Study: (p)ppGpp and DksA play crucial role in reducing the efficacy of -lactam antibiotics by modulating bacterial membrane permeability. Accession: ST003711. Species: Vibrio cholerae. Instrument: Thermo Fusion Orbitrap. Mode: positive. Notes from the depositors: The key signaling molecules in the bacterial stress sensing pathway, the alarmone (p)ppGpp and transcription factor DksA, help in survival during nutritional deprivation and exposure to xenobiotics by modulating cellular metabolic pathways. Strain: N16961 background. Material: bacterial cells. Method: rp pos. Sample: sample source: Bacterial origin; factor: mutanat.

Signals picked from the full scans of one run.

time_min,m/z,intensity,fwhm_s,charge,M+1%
10.41,579.5251,1.1e4,19,-,-
10.41,267.0327,1.1e4,34,-,-
10.41,233.1901,1.0e4,18,-,-
10.41,155.1067,1.0e4,12,-,-
10.41,734.5334,9.5e3,16,-,-
10.44,427.3782,4.1e4,20,1,35
10.44,530.3878,3.6e4,11,-,-
10.44,395.2405,2.8e4,9,-,-
10.44,715.5101,2.3e4,34,-,-
10.44,390.2849,2.2e4,11,-,-
10.44,277.2165,1.6e4,30,-,-
10.44,240.1651,1.4e4,30,-,-
10.44,701.4920,1.3e4,20,-,-
10.44,724.9773,1.1e4,27,2,113
10.44,327.2533,1.1e4,18,-,-
10.44,717.9681,1.0e4,12,-,-
10.44,732.5182,1.0e4,25,-,-
10.44,305.2112,9.3e3,28,-,-
10.44,135.1169,8.1e3,32,-,-
10.47,428.4099,4.1e4,7,-,-
10.47,333.1706,3.6e4,7,-,-
10.47,685.4360,3.0e4,28,-,-
10.47,449.3603,2.4e4,18,-,-
10.47,279.2320,2.3e4,18,-,-
10.47,282.2793,2.1e4,18,-,-
10.47,538.5388,1.6e4,41,-,-
10.47,393.2975,1.2e4,32,-,-
10.50,312.3625,3.8e4,9,-,-
10.50,355.2846,2.9e4,16,-,-
10.50,723.4938,1.6e4,12,-,-
10.50,589.4804,1.4e4,30,-,-
10.50,414.4306,1.2e4,9,-,-
10.53,789.6686,4.2e4,7,-,-
10.53,395.2769,3.4e4,11,-,-
10.53,390.3216,1.7e4,11,-,-
10.53,328.3211,1.3e4,11,-,-
10.53,206.1023,8.8e3,43,-,-
10.56,321.2399,4.3e4,9,-,-
10.56,457.4365,3.9e4,11,1,28
10.56,447.3468,3.0e4,18,1,35
10.56,767.6866,2.5e4,7,-,-
10.56,590.3653,2.3e4,12,-,-
10.56,554.5506,2.1e4,18,-,-
10.56,709.4802,2.0e4,32,2,104
10.56,471.4157,1.6e4,7,-,-
10.56,584.5253,1.6e4,62,-,-
10.56,517.4209,1.5e4,9,-,-
10.56,786.4357,1.2e4,9,-,-
10.56,373.2950,1.2e4,9,-,-
10.59,287.2007,3.9e4,14,-,-
10.59,415.1826,2.3e4,11,-,-
10.59,319.2243,2.2e4,20,-,-
10.59,695.3537,1.5e4,12,-,-
10.59,685.7100,1.5e4,14,-,-
10.59,357.7406,1.3e4,18,-,-
10.59,469.3288,1.2e4,14,-,-
10.59,397.2928,9.7e3,9,-,-
10.62,650.4759,3.4e4,25,1,36
10.62,292.2847,3.3e4,9,-,-
10.62,431.1549,2.6e4,9,-,-
10.62,553.3894,1.6e4,12,-,-
10.62,330.2098,1.5e4,9,-,-
10.62,257.1901,1.3e4,12,-,-
10.62,736.5415,1.0e4,14,-,-
10.62,401.1673,9.7e3,9,-,-
10.62,690.2805,9.3e3,16,-,-
10.62,429.1616,8.4e3,9,-,-
10.62,194.1176,7.8e3,27,-,-
10.65,531.4078,3.4e4,14,1,37
10.65,506.1969,2.1e4,11,-,-
10.65,245.1901,8.6e3,7,-,-
10.65,181.1587,7.8e3,14,-,-
10.65,425.3628,7.6e3,14,-,-
10.68,431.1788,3.4e4,14,1,30
10.68,434.2666,3.2e4,12,-,-
10.68,409.2352,1.6e4,11,-,-
10.68,520.2519,1.3e4,11,-,-
10.68,493.8588,1.1e4,7,-,-
10.68,998.6503,9.2e3,9,-,-
10.68,205.1951,8.5e3,21,-,-
10.71,307.1905,3.3e4,9,-,-
10.71,443.2052,2.6e4,7,-,-
10.71,329.1724,2.3e4,9,-,-
10.74,399.2414,3.7e4,7,-,-
10.74,677.4952,3.4e4,28,-,-
10.74,355.7340,2.8e4,21,2,49
10.74,336.3109,2.1e4,7,-,-
10.74,704.4564,1.8e4,21,2,77
10.74,688.9870,1.2e4,25,-,-
10.74,708.4735,8.8e3,12,-,-
10.74,498.4000,6.9e3,11,-,-
10.74,247.2057,6.9e3,18,-,-
10.74,120.0198,6.5e3,11,-,-
10.77,696.4725,3.6e4,21,2,84
10.77,371.7088,1.6e4,14,-,-
10.77,237.2213,8.4e3,25,-,-
10.77,175.9852,5.8e3,14,-,-
10.80,694.5299,4.6e4,39,1,21
10.80,363.3104,3.3e4,7,-,-
10.80,443.2674,3.0e4,7,-,-
10.80,487.2310,2.7e4,7,-,-
10.80,695.4650,2.5e4,12,2,94
10.80,684.4700,2.3e4,18,-,-
10.80,664.2748,2.2e4,23,-,-
10.80,323.2193,1.6e4,9,-,-
10.80,765.4177,9.9e3,20,-,-
10.80,391.2247,9.7e3,23,-,-
10.80,130.1591,7.1e3,14,-,-
10.80,144.1383,6.5e3,14,-,-
10.83,691.4515,3.6e4,16,2,74
10.83,343.7339,1.5e4,18,-,-
10.83,702.4490,1.1e4,16,-,-
10.83,75.0442,9.0e3,14,-,-
10.85,323.2557,3.3e4,9,-,-
10.85,200.2009,2.8e4,7,-,-
10.85,703.4511,2.1e4,20,2,56
10.85,531.2578,1.7e4,7,-,-
10.85,737.5809,1.2e4,16,-,-
10.85,380.2222,1.1e4,12,-,-
10.85,277.2164,9.9e3,9,-,-
10.85,676.9764,7.3e3,12,-,-
10.85,709.5491,7.2e3,11,-,-
10.85,259.0665,6.1e3,12,-,-
10.88,659.9626,4.1e4,9,-,-
10.88,419.2768,4.1e4,9,-,-
10.88,669.0673,4.0e4,9,-,-
10.88,328.2846,3.9e4,7,-,-
10.88,366.3731,3.4e4,12,1,30
10.88,664.7034,3.3e4,21,1,40
10.88,414.3214,2.8e4,7,-,-
10.88,575.2841,2.7e4,7,-,-
10.88,352.7392,2.7e4,25,2,51
10.88,764.4167,2.5e4,25,-,-
10.88,282.2792,2.4e4,11,-,-
10.88,810.5567,2.2e4,7,-,-
10.88,664.2900,2.1e4,12,-,-
10.88,660.9557,1.6e4,14,-,-
10.88,441.3211,1.5e4,7,-,-
10.88,687.9792,1.3e4,14,-,-
10.88,166.2467,1.1e4,14,-,-
10.88,360.7456,1.0e4,18,-,-
10.88,359.2108,9.5e3,12,-,-
10.88,732.4680,8.8e3,20,-,-
10.88,141.1638,6.7e3,18,-,-
10.91,458.3476,4.4e4,9,-,-
10.91,683.4336,4.2e4,7,-,-
10.91,466.2930,4.1e4,9,-,-
10.91,727.4609,4.0e4,7,1,41
10.91,619.3104,4.0e4,7,-,-
10.91,675.4750,3.3e4,20,2,90
10.91,766.5320,3.3e4,11,-,-
10.91,771.4874,2.7e4,7,-,-
10.91,573.4002,2.7e4,7,-,-
10.91,529.3733,2.1e4,7,-,-
10.91,692.4545,1.9e4,20,2,53
10.91,664.6970,1.8e4,27,-,-
10.91,174.1277,6.3e3,18,-,-
10.94,371.2277,2.5e4,5,-,-
10.94,445.1706,1.3e4,11,-,-
10.94,327.2522,1.2e4,11,-,-
10.94,365.7388,1.2e4,36,-,-
10.94,748.4411,1.0e4,18,-,-
10.94,487.3239,1.0e4,7,-,-
10.94,141.0910,6.9e3,20,-,-
10.97,351.2505,3.4e4,14,-,-
10.97,311.2584,3.0e4,18,-,-
10.97,344.2255,1.6e4,7,-,-
10.97,429.1985,1.4e4,9,-,-
10.97,682.4547,1.3e4,12,2,84
10.97,342.7262,1.3e4,20,-,-
10.97,340.3938,9.5e3,12,-,-
10.97,360.7502,8.8e3,18,-,-
10.97,120.9804,7.4e3,16,-,-
11.00,684.4563,4.1e4,14,1,44
11.00,371.1627,3.6e4,11,-,-
11.00,350.7150,3.4e4,14,2,35
11.00,380.3370,3.3e4,7,-,-
11.00,363.3105,3.2e4,16,-,-
11.00,376.1741,2.5e4,9,-,-
11.00,186.0042,2.5e4,11,-,-
11.00,669.6595,1.5e4,20,-,-
11.00,711.9698,1.2e4,34,-,-
11.00,750.5350,1.1e4,20,-,-
11.00,825.5600,1.1e4,21,-,-
11.00,708.4550,1.1e4,20,-,-
11.00,443.8076,1.1e4,11,-,-
11.00,740.5353,1.0e4,39,-,-
11.03,539.4154,4.6e4,7,-,-
11.03,693.4758,3.9e4,9,-,-
11.03,583.4418,3.6e4,7,-,-
11.03,407.3370,3.2e4,7,-,-
11.03,627.4672,2.5e4,7,-,-
11.03,737.4989,1.7e4,7,-,-
11.03,421.7944,1.4e4,7,-,-
11.03,642.6314,9.2e3,16,-,-
11.03,616.5000,8.5e3,20,-,-
11.03,277.1799,7.3e3,28,-,-
11.06,219.1744,4.2e4,11,-,-
11.06,588.5018,1.2e4,27,-,-
11.09,359.3155,4.3e4,7,-,-
